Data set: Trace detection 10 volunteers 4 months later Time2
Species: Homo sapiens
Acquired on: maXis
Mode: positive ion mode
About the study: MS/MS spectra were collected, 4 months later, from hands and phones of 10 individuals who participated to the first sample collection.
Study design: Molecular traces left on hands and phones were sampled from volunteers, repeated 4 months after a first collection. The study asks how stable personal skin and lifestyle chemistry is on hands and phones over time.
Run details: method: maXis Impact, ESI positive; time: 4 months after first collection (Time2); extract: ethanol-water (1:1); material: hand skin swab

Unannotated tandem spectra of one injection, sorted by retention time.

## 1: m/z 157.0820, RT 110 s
peak_mz | height
----- | -----
95.086 | 146
97.066 | 292
101.052 | 203
107.005 | 256
110.071 | 225
111.080 | 177
113.010 | 106
115.983 | 146
116.973 | 234
117.031 | 62
124.968 | 234
126.068 | 261
137.134 | 177
139.082 | 230
139.971 | 239
140.082 | 292
141.092 | 274
146.042 | 248
155.035 | 203
157.085 | 999

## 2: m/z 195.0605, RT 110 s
peak_mz | height
----- | -----
81.068 | 653
93.966 | 922
97.074 | 615
99.075 | 870
107.048 | 704
123.896 | 640
125.898 | 410
127.091 | 679
128.015 | 999
133.081 | 640
136.076 | 756
137.059 | 691
147.953 | 679
149.091 | 602
152.950 | 371
159.967 | 691
165.105 | 858
166.056 | 768
168.072 | 563
168.116 | 282
169.013 | 768
174.051 | 756
175.992 | 320
177.988 | 756
178.124 | 640
179.057 | 423
191.044 | 807
193.032 | 538

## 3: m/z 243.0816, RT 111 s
peak_mz | height
----- | -----
99.039 | 127
107.081 | 122
124.014 | 135
124.082 | 215
127.111 | 158
147.028 | 187
165.090 | 125
173.087 | 169
178.956 | 132
180.071 | 117
182.216 | 119
183.097 | 223
184.096 | 117
185.078 | 143
185.129 | 156
197.052 | 161
198.129 | 130
202.053 | 169
204.030 | 135
209.015 | 117
210.064 | 148
210.144 | 174
213.036 | 148
219.001 | 127
219.136 | 161
221.061 | 132
235.783 | 122
243.081 | 999

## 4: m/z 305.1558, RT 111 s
peak_mz | height
----- | -----
102.053 | 71
123.062 | 69
125.058 | 108
129.062 | 106
134.987 | 77
137.055 | 100
143.103 | 96
163.023 | 96
167.099 | 72
181.055 | 79
187.096 | 80
200.126 | 132
215.034 | 114
245.147 | 84
246.135 | 79
259.049 | 79
260.059 | 93
264.087 | 77
277.049 | 95
277.096 | 101
283.038 | 85
283.185 | 77
286.113 | 109
287.039 | 101
287.141 | 90
295.196 | 74
301.079 | 79
305.156 | 999

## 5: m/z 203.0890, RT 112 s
peak_mz | height
----- | -----
84.956 | 133
101.061 | 96
111.041 | 182
113.061 | 120
115.044 | 105
121.064 | 96
124.082 | 99
125.061 | 139
129.053 | 139
130.966 | 111
138.061 | 109
141.042 | 96
143.108 | 118
146.057 | 135
147.044 | 148
149.091 | 105
166.058 | 133
167.075 | 101
169.084 | 129
182.050 | 334
184.094 | 133
185.010 | 122
185.078 | 118
185.111 | 133
186.116 | 109
187.060 | 135
188.071 | 206
203.089 | 999

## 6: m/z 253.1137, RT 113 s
peak_mz | height
----- | -----
106.031 | 172
111.080 | 248
136.899 | 180
141.063 | 139
155.030 | 248
157.058 | 180
162.046 | 151
166.035 | 193
167.042 | 197
168.031 | 214
179.111 | 239
185.100 | 172
193.049 | 260
195.104 | 160
195.126 | 176
208.092 | 243
209.150 | 160
214.028 | 231
217.058 | 185
217.132 | 302
235.112 | 243
237.066 | 206
237.136 | 235
237.216 | 214
239.148 | 264
242.118 | 323
251.135 | 143
253.113 | 999

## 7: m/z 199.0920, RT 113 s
peak_mz | height
----- | -----
83.082 | 51
106.991 | 285
115.072 | 365
119.086 | 263
125.095 | 348
127.075 | 228
129.970 | 126
136.987 | 354
137.036 | 308
139.073 | 342
140.051 | 354
141.037 | 348
143.111 | 171
153.961 | 337
158.004 | 257
158.050 | 337
158.957 | 697
181.088 | 428
183.101 | 200
183.123 | 223
187.022 | 297
187.068 | 400
189.088 | 63
193.035 | 234
194.984 | 177
199.095 | 999

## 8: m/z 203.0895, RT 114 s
peak_mz | height
----- | -----
101.058 | 203
107.085 | 314
111.041 | 656
116.024 | 360
123.083 | 296
129.058 | 320
130.998 | 226
133.973 | 279
135.971 | 349
135.990 | 320
141.063 | 273
141.087 | 273
144.086 | 325
146.060 | 209
147.006 | 267
148.069 | 203
150.064 | 250
158.113 | 267
163.068 | 314
169.106 | 320
172.055 | 372
183.171 | 267
185.077 | 534
186.953 | 366
187.092 | 215
188.067 | 755
195.117 | 337
203.091 | 999

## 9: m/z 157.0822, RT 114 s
peak_mz | height
----- | -----
93.071 | 368
96.004 | 150
97.060 | 191
116.073 | 233
117.085 | 274
126.041 | 305
129.021 | 259
139.072 | 295
140.105 | 217
140.966 | 254
141.051 | 93
141.070 | 150
141.097 | 243
143.027 | 243
145.065 | 274
154.985 | 119
157.080 | 999

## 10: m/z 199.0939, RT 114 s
peak_mz | height
----- | -----
79.054 | 407
91.055 | 464
107.048 | 385
111.042 | 578
111.080 | 400
116.984 | 457
117.933 | 392
140.041 | 435
140.110 | 407
145.058 | 407
146.994 | 385
150.045 | 428
153.053 | 421
154.109 | 407
155.069 | 507
156.109 | 350
158.953 | 407
163.089 | 414
167.044 | 435
170.138 | 385
174.969 | 478
176.962 | 371
178.055 | 528
179.052 | 371
181.085 | 421
183.066 | 492
189.057 | 514
199.092 | 999

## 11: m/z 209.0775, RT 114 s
peak_mz | height
----- | -----
84.954 | 141
105.035 | 155
109.096 | 159
111.045 | 170
123.080 | 126
138.112 | 209
149.117 | 299
152.124 | 137
154.087 | 123
161.967 | 198
162.946 | 188
165.085 | 209
167.067 | 144
175.032 | 191
176.981 | 133
178.060 | 191
181.076 | 144
187.054 | 245
191.044 | 159
191.983 | 144
192.024 | 155
192.077 | 191
194.121 | 159
197.060 | 166
198.092 | 260
199.065 | 209
205.993 | 184
209.078 | 999

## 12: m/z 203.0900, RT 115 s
peak_mz | height
----- | -----
90.092 | 425
101.054 | 405
121.015 | 514
121.063 | 999
129.053 | 603
130.083 | 722
139.031 | 603
139.075 | 415
142.970 | 643
146.058 | 662
153.051 | 405
155.109 | 573
158.083 | 455
158.125 | 682
160.038 | 494
165.003 | 564
167.069 | 939
167.109 | 465
168.036 | 494
179.121 | 564
180.020 | 653
180.966 | 494
184.956 | 475
186.084 | 494
188.062 | 504
194.085 | 573
196.996 | 514
203.091 | 603

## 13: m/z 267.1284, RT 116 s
peak_mz | height
----- | -----
113.052 | 752
121.079 | 670
121.099 | 534
124.118 | 561
128.037 | 848
143.111 | 574
165.164 | 670
171.078 | 656
179.102 | 643
187.103 | 547
192.046 | 616
202.084 | 670
209.038 | 643
209.082 | 766
213.071 | 684
221.037 | 876
221.129 | 999
224.122 | 629
225.107 | 698
227.031 | 670
227.097 | 903
231.131 | 711
238.957 | 684
248.109 | 602
249.157 | 821
257.038 | 944
257.101 | 766
262.846 | 547

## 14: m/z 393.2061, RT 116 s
peak_mz | height
----- | -----
136.076 | 109
137.069 | 92
156.107 | 125
157.106 | 127
179.070 | 142
195.062 | 96
195.101 | 103
199.034 | 107
201.027 | 105
209.035 | 96
209.077 | 114
211.028 | 105
223.045 | 120
232.024 | 98
233.077 | 168
243.954 | 114
248.150 | 96
262.056 | 120
265.090 | 103
275.977 | 120
277.096 | 131
286.056 | 109
345.131 | 94
363.084 | 103
365.100 | 107
368.661 | 135
391.067 | 103
393.211 | 999

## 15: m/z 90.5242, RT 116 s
peak_mz | height
----- | -----
79.015 | 716
80.012 | 259
86.887 | 328
88.020 | 999
89.000 | 268

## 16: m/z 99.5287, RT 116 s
peak_mz | height
----- | -----
81.072 | 491
82.013 | 525
88.022 | 999
91.024 | 372
97.023 | 440

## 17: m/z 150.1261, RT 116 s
peak_mz | height
----- | -----
88.014 | 117
89.058 | 51
90.977 | 59
91.054 | 110
91.106 | 26
93.029 | 34
93.067 | 58
113.958 | 50
115.027 | 74
120.026 | 63
121.026 | 42
121.039 | 70
121.094 | 41
125.028 | 49
125.057 | 55
128.019 | 37
130.961 | 20
132.005 | 90
132.962 | 65
135.108 | 103
139.009 | 17
139.034 | 53
140.044 | 61
148.043 | 50
150.128 | 999

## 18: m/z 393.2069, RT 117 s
peak_mz | height
----- | -----
99.093 | 167
167.031 | 121
179.110 | 110
181.076 | 153
194.110 | 151
195.123 | 119
208.244 | 121
212.159 | 123
213.092 | 128
221.082 | 153
224.126 | 117
233.126 | 176
234.072 | 114
235.142 | 123
251.980 | 133
267.158 | 144
278.092 | 144
281.096 | 135
333.154 | 153
335.049 | 117
339.032 | 126
347.183 | 158
349.177 | 114
363.126 | 112
363.228 | 158
370.984 | 107
391.150 | 107
393.210 | 999

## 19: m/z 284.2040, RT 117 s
peak_mz | height
----- | -----
89.059 | 212
105.929 | 255
115.957 | 212
133.090 | 390
139.042 | 239
151.090 | 197
163.112 | 239
165.053 | 305
173.123 | 228
181.074 | 193
184.037 | 197
184.983 | 204
186.027 | 239
187.095 | 224
191.025 | 278
197.015 | 235
225.099 | 204
232.106 | 274
233.004 | 204
233.068 | 193
239.149 | 999
240.158 | 278
241.069 | 216
247.058 | 259
251.074 | 224
262.009 | 224
267.135 | 220
272.766 | 197

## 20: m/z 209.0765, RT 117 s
peak_mz | height
----- | -----
84.081 | 515
107.046 | 438
110.067 | 384
116.066 | 507
117.033 | 407
123.082 | 546
132.041 | 546
133.070 | 522
143.990 | 353
149.059 | 922
149.098 | 400
150.059 | 323
151.117 | 361
154.906 | 530
162.003 | 792
164.960 | 284
165.139 | 476
166.071 | 469
166.122 | 353
169.088 | 423
178.078 | 484
184.964 | 377
187.043 | 392
187.981 | 400
192.107 | 338
193.090 | 307
201.036 | 307
209.076 | 999

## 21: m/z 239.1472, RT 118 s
peak_mz | height
----- | -----
85.104 | 108
89.059 | 522
96.088 | 108
105.029 | 108
107.079 | 113
109.101 | 111
119.083 | 100
125.037 | 106
126.041 | 118
130.006 | 104
133.085 | 741
133.115 | 99
134.109 | 99
139.052 | 109
151.098 | 169
163.067 | 133
175.032 | 104
177.109 | 131
178.044 | 120
195.015 | 102
197.113 | 115
200.114 | 109
201.039 | 120
218.046 | 111
219.068 | 109
221.123 | 113
236.083 | 113
239.149 | 999

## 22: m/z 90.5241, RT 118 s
peak_mz | height
----- | -----
78.999 | 364
79.016 | 999
87.998 | 317
88.020 | 307

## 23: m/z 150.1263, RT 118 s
peak_mz | height
----- | -----
81.041 | 42
88.017 | 49
91.053 | 64
94.107 | 28
97.988 | 39
101.008 | 38
107.085 | 45
110.009 | 39
119.079 | 41
120.956 | 46
121.026 | 87
123.036 | 47
128.010 | 45
130.963 | 38
131.972 | 33
132.002 | 94
132.073 | 38
133.010 | 31
133.821 | 14
139.031 | 27
145.929 | 17
146.029 | 43
150.127 | 999

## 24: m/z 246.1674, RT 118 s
peak_mz | height
----- | -----
85.029 | 154
115.084 | 122
121.031 | 206
121.101 | 122
128.109 | 147
132.028 | 137
132.985 | 159
135.024 | 124
144.079 | 139
154.094 | 112
170.080 | 164
184.088 | 137
185.075 | 129
185.099 | 137
186.037 | 114
188.090 | 147
193.107 | 147
199.085 | 142
200.072 | 171
202.112 | 124
205.970 | 127
207.057 | 109
225.053 | 139
227.100 | 117
228.106 | 124
234.066 | 137
235.087 | 144
246.168 | 999

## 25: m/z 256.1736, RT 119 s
peak_mz | height
----- | -----
89.060 | 206
125.093 | 201
131.071 | 201
131.112 | 219
140.004 | 249
145.046 | 210
155.101 | 253
157.088 | 266
163.046 | 227
167.073 | 283
181.055 | 274
186.054 | 210
190.038 | 279
195.175 | 210
196.122 | 257
197.084 | 373
197.130 | 210
208.012 | 296
211.092 | 261
215.203 | 291
218.106 | 210
220.148 | 201
239.148 | 999
240.156 | 206
243.051 | 206
244.119 | 206
245.065 | 313
247.123 | 214

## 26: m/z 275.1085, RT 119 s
peak_mz | height
----- | -----
99.055 | 67
112.108 | 54
116.034 | 49
139.049 | 53
162.040 | 136
167.078 | 52
168.065 | 84
194.076 | 60
197.116 | 57
202.993 | 45
210.084 | 72
210.947 | 47
214.107 | 55
217.032 | 52
217.129 | 46
223.048 | 51
226.040 | 55
230.013 | 51
230.141 | 50
235.087 | 52
240.998 | 44
241.162 | 51
246.051 | 44
256.139 | 52
257.138 | 49
259.122 | 94
267.083 | 48
275.110 | 999

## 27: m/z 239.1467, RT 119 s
peak_mz | height
----- | -----
87.043 | 270
89.057 | 659
105.029 | 203
109.096 | 283
133.085 | 323
136.117 | 234
137.115 | 292
150.038 | 230
156.042 | 265
158.977 | 279
161.052 | 310
163.079 | 199
167.070 | 212
169.979 | 300
177.111 | 221
178.999 | 221
181.086 | 327
183.029 | 225
196.061 | 331
197.077 | 221
216.130 | 279
217.977 | 292
218.083 | 340
219.015 | 203
222.074 | 283
223.111 | 212
233.132 | 212
239.144 | 999

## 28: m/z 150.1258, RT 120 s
peak_mz | height
----- | -----
91.053 | 94
97.996 | 47
103.042 | 48
109.036 | 41
110.010 | 40
119.083 | 87
120.010 | 65
121.027 | 56
123.076 | 51
127.977 | 61
128.022 | 43
130.040 | 48
131.032 | 64
132.004 | 117
134.098 | 40
135.035 | 62
135.105 | 101
136.999 | 61
138.977 | 47
139.040 | 59
140.039 | 61
145.992 | 46
146.040 | 54
150.127 | 999

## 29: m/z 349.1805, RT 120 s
peak_mz | height
----- | -----
99.051 | 61
130.052 | 55
144.093 | 53
155.104 | 61
160.895 | 59
165.013 | 58
166.996 | 55
170.055 | 56
171.024 | 61
183.991 | 53
185.080 | 105
186.085 | 65
193.080 | 63
194.112 | 85
212.064 | 58
212.125 | 59
217.073 | 83
218.068 | 76
254.098 | 65
265.090 | 67
268.073 | 58
283.162 | 56
289.178 | 58
303.096 | 54
305.036 | 56
310.935 | 90
347.210 | 100
349.183 | 999

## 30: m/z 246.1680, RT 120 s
peak_mz | height
----- | -----
85.027 | 310
87.097 | 188
95.051 | 252
99.079 | 150
102.055 | 195
126.052 | 233
131.048 | 195
132.028 | 300
132.050 | 214
139.068 | 169
144.100 | 156
151.071 | 169
152.078 | 153
173.120 | 150
181.084 | 188
187.043 | 185
187.095 | 239
191.047 | 198
191.080 | 198
192.135 | 175
201.132 | 182
213.112 | 172
217.049 | 166
221.035 | 198
226.105 | 217
229.117 | 195
237.105 | 214
246.168 | 999

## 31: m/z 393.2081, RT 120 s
peak_mz | height
----- | -----
84.079 | 109
106.048 | 100
133.099 | 95
153.054 | 94
167.047 | 112
181.071 | 89
191.036 | 107
195.062 | 252
195.115 | 132
197.082 | 87
199.091 | 90
209.118 | 97
211.025 | 90
212.103 | 114
215.092 | 90
217.158 | 100
224.095 | 102
225.113 | 179
226.013 | 105
233.059 | 90
237.081 | 89
279.074 | 90
289.097 | 102
338.940 | 92
339.032 | 102
349.136 | 94
375.167 | 110
393.209 | 999

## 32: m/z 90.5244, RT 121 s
peak_mz | height
----- | -----
79.018 | 663
87.008 | 309
88.004 | 299
88.024 | 999

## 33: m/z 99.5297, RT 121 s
peak_mz | height
----- | -----
77.037 | 500
79.021 | 858
79.991 | 833
80.050 | 192
88.032 | 999

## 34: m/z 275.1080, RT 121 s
peak_mz | height
----- | -----
99.055 | 205
108.084 | 205
108.924 | 205
128.079 | 212
134.047 | 355
139.040 | 195
146.049 | 191
146.088 | 219
155.045 | 181
155.074 | 205
156.137 | 198
162.038 | 452
163.074 | 202
172.054 | 191
186.114 | 258
197.122 | 188
198.950 | 178
215.101 | 240
219.045 | 198
224.090 | 216
226.007 | 185
229.126 | 237
233.144 | 219
257.099 | 188
257.143 | 247
265.071 | 185
272.044 | 191
275.110 | 999

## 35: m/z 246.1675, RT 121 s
peak_mz | height
----- | -----
85.028 | 197
86.096 | 158
100.074 | 128
111.082 | 145
132.027 | 371
140.917 | 161
142.124 | 134
144.062 | 142
152.107 | 161
161.027 | 142
164.099 | 147
167.070 | 166
168.067 | 172
187.094 | 437
191.025 | 123
197.130 | 156
201.157 | 126
203.101 | 145
205.123 | 150
210.072 | 123
212.038 | 131
218.077 | 126
226.058 | 158
227.079 | 145
228.073 | 120
228.148 | 128
236.055 | 166
246.168 | 999

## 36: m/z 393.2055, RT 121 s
peak_mz | height
----- | -----
99.041 | 59
101.072 | 90
120.069 | 52
149.020 | 85
157.061 | 58
167.075 | 61
176.991 | 53
188.126 | 57
195.056 | 84
199.060 | 62
213.077 | 51
223.094 | 110
227.088 | 52
235.092 | 53
237.038 | 55
245.115 | 50
257.048 | 66
267.188 | 52
268.063 | 48
276.040 | 51
291.124 | 58
297.118 | 47
303.098 | 55
331.145 | 48
373.134 | 56
376.213 | 50
377.050 | 50
393.209 | 999

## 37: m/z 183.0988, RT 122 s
peak_mz | height
----- | -----
90.019 | 155
97.068 | 157
97.969 | 222
105.070 | 116
109.068 | 120
111.084 | 126
119.087 | 146
123.080 | 476
125.057 | 207
125.985 | 144
126.041 | 118
131.082 | 116
137.100 | 175
141.094 | 133
141.955 | 264
142.055 | 137
142.975 | 140
146.936 | 142
153.049 | 111
156.010 | 135
159.967 | 199
161.067 | 133
161.969 | 321
165.058 | 148
165.092 | 183
167.006 | 153
168.057 | 164
183.099 | 999

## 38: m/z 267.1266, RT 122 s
peak_mz | height
----- | -----
106.007 | 147
109.101 | 161
120.077 | 147
123.113 | 137
128.067 | 142
133.079 | 129
139.048 | 182
143.106 | 131
165.077 | 131
177.007 | 179
181.079 | 134
183.096 | 142
191.071 | 139
206.150 | 131
207.100 | 150
209.081 | 150
210.049 | 153
212.050 | 131
215.040 | 147
221.135 | 161
225.125 | 155
226.120 | 147
227.100 | 187
233.087 | 126
248.088 | 171
249.115 | 150
251.242 | 123
267.129 | 999

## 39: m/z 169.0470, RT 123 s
peak_mz | height
----- | -----
93.995 | 450
105.074 | 391
107.026 | 475
112.030 | 541
112.115 | 341
113.987 | 233
115.964 | 391
119.042 | 358
122.102 | 408
123.073 | 400
123.100 | 400
125.064 | 416
127.075 | 425
132.045 | 541
136.052 | 325
139.047 | 633
141.054 | 882
141.089 | 291
142.053 | 241
145.027 | 708
146.037 | 225
146.059 | 558
151.080 | 999
152.078 | 566
152.097 | 341
154.020 | 441
160.055 | 491
169.044 | 924

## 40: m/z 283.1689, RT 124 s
peak_mz | height
----- | -----
89.059 | 999
103.034 | 425
133.083 | 480
165.060 | 417
165.083 | 393
169.049 | 417
177.115 | 685
183.072 | 504
183.104 | 480
190.069 | 590
190.876 | 401
197.054 | 441
205.083 | 393
218.097 | 480
221.121 | 464
223.091 | 425
223.138 | 433
224.051 | 456
225.077 | 401
239.147 | 456
239.182 | 441
241.066 | 409
251.094 | 401
257.067 | 409
258.092 | 638
261.024 | 456
267.126 | 488
267.152 | 448

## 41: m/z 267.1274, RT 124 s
peak_mz | height
----- | -----
121.083 | 130
152.931 | 133
159.078 | 130
179.969 | 136
180.009 | 196
182.028 | 152
183.031 | 160
184.072 | 144
189.151 | 202
199.063 | 177
202.076 | 188
203.150 | 130
207.060 | 130
207.099 | 155
209.026 | 158
215.060 | 163
224.069 | 208
233.117 | 133
243.132 | 180
244.132 | 183
247.023 | 158
248.140 | 169
249.117 | 313
255.064 | 155
257.160 | 185
258.115 | 141
265.147 | 158
267.127 | 999

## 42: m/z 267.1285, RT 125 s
peak_mz | height
----- | -----
113.962 | 113
129.055 | 96
137.055 | 115
139.052 | 119
162.939 | 117
165.072 | 123
170.049 | 159
179.105 | 100
184.959 | 108
185.013 | 117
187.114 | 134
202.087 | 106
205.987 | 111
209.079 | 119
211.126 | 128
219.003 | 115
219.145 | 115
220.038 | 132
224.122 | 111
239.151 | 96
249.123 | 206
249.164 | 98
250.999 | 113
256.047 | 134
256.075 | 94
257.099 | 117
263.983 | 117
267.129 | 999

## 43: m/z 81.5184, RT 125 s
peak_mz | height
----- | -----
79.017 | 999
79.516 | 319

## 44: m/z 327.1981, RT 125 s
peak_mz | height
----- | -----
110.069 | 568
114.064 | 774
127.044 | 539
133.086 | 999
154.042 | 588
167.014 | 549
177.020 | 647
199.074 | 558
212.987 | 578
226.063 | 588
235.041 | 696
239.157 | 598
256.094 | 598
257.076 | 608
258.099 | 558
259.963 | 696
265.145 | 558
266.125 | 608
279.882 | 568
281.009 | 568
281.130 | 627
297.097 | 549
298.701 | 598
303.068 | 549
305.050 | 637
309.149 | 578
325.106 | 549
327.195 | 813

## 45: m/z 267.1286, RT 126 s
peak_mz | height
----- | -----
85.067 | 221
95.084 | 177
105.068 | 202
108.082 | 168
109.990 | 187
120.082 | 190
123.040 | 177
138.086 | 174
139.066 | 227
161.965 | 162
166.122 | 177
175.037 | 190
193.126 | 162
200.125 | 180
205.987 | 162
206.084 | 156
207.084 | 162
210.979 | 162
221.156 | 168
222.068 | 202
226.078 | 215
228.085 | 187
245.037 | 215
247.239 | 205
248.106 | 174
251.060 | 205
251.213 | 180
267.129 | 999

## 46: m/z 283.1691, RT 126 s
peak_mz | height
----- | -----
89.057 | 740
95.084 | 517
98.952 | 585
114.089 | 646
123.080 | 517
127.073 | 560
133.084 | 500
151.114 | 663
159.000 | 500
165.091 | 999
177.115 | 930
182.060 | 594
190.063 | 629
197.011 | 542
205.094 | 921
211.028 | 534
218.090 | 585
222.103 | 534
223.094 | 560
225.101 | 525
233.056 | 603
241.054 | 577
248.941 | 517
260.155 | 517
265.077 | 585
265.252 | 560
266.144 | 508
275.072 | 542

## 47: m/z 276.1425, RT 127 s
peak_mz | height
----- | -----
109.059 | 382
111.074 | 337
112.089 | 369
113.059 | 388
116.034 | 999
120.080 | 356
128.073 | 465
151.072 | 344
152.077 | 426
162.038 | 395
172.038 | 369
183.101 | 350
185.010 | 388
185.070 | 356
193.071 | 350
194.077 | 611
198.117 | 375
198.995 | 407
230.145 | 522
244.054 | 382
246.141 | 356
248.040 | 356
254.063 | 375
257.246 | 363
258.127 | 350
259.116 | 420
266.102 | 350
276.139 | 363

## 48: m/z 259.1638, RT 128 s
peak_mz | height
----- | -----
110.067 | 276
114.091 | 847
115.092 | 465
128.067 | 258
136.120 | 262
146.018 | 313
146.043 | 516
160.103 | 262
161.009 | 267
165.873 | 295
172.997 | 331
195.089 | 253
196.061 | 258
201.125 | 281
205.081 | 281
212.128 | 304
212.169 | 322
213.163 | 410
214.121 | 253
217.045 | 258
219.111 | 405
221.079 | 350
223.108 | 295
224.099 | 267
232.069 | 341
241.152 | 999
242.009 | 253
259.166 | 750

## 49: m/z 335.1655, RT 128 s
peak_mz | height
----- | -----
109.057 | 146
120.077 | 151
128.042 | 138
129.057 | 151
149.057 | 138
159.093 | 141
167.078 | 154
168.075 | 151
187.030 | 157
195.078 | 151
200.100 | 165
202.111 | 149
204.078 | 149
223.099 | 308
227.058 | 167
237.087 | 175
243.069 | 144
243.137 | 159
249.117 | 144
251.027 | 141
257.038 | 146
267.103 | 141
275.102 | 146
285.080 | 178
304.112 | 138
317.075 | 149
326.661 | 162
335.167 | 999

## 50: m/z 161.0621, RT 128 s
peak_mz | height
----- | -----
91.049 | 60
97.984 | 70
106.034 | 93
111.030 | 73
114.055 | 61
114.958 | 82
115.042 | 90
115.959 | 82
116.077 | 74
125.059 | 87
127.075 | 61
129.039 | 87
130.047 | 93
138.023 | 89
138.052 | 92
139.007 | 56
139.027 | 87
139.036 | 55
139.043 | 97
142.029 | 73
143.045 | 58
143.071 | 133
145.013 | 68
147.030 | 72
148.055 | 85
150.047 | 75
151.061 | 78
161.064 | 999

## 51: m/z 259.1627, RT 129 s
peak_mz | height
----- | -----
85.067 | 154
88.043 | 308
89.045 | 187
114.091 | 494
125.033 | 159
127.077 | 154
143.106 | 172
150.076 | 159
155.071 | 154
156.104 | 166
161.072 | 222
165.077 | 154
170.058 | 177
182.125 | 161
198.111 | 164
201.123 | 278
205.031 | 177
207.106 | 156
211.022 | 169
214.156 | 235
217.067 | 177
218.082 | 159
219.063 | 197
224.129 | 169
230.073 | 192
238.053 | 199
241.153 | 560
259.166 | 999
